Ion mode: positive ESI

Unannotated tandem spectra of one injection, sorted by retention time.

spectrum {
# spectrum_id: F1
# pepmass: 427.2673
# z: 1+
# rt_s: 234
 mass/charge   Height [%]
     58.0656            7
     81.0702            6
     89.0599           11
     91.8899            7
     99.0443            6
    123.0419           14
    123.0808           11
    155.1066            8
    255.1205           10
    427.2671          100
}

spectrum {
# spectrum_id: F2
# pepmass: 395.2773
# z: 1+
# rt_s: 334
 mass/charge   Height [%]
     87.0442            4
     89.0599           13
    117.0449            5
    121.1019            5
    123.1126            4
    156.0906            5
    175.0974            6
    340.2427            5
    395.2773          100
}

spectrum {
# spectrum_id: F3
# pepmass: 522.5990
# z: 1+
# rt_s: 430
 mass/charge   Height [%]
     57.0704           14
     89.0597           10
     91.8902           15
    261.7507            8
    270.3165           11
    282.0026            8
    385.7367            9
    522.5986          100
}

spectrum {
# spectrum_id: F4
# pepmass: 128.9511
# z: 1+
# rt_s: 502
 mass/charge   Height [%]
     77.9990           12
     86.0065            7
     87.0042          100
     96.0094            8
     98.0136            2
    111.9685            5
    112.9670            6
    113.9639           70
}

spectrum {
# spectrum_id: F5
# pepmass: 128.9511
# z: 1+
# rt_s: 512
 mass/charge   Height [%]
     72.9373            1
     77.9990           11
     86.0065            7
     87.0042          100
     88.9527            2
     96.0094           10
     97.0078            1
    111.9685            5
    113.9639           68
}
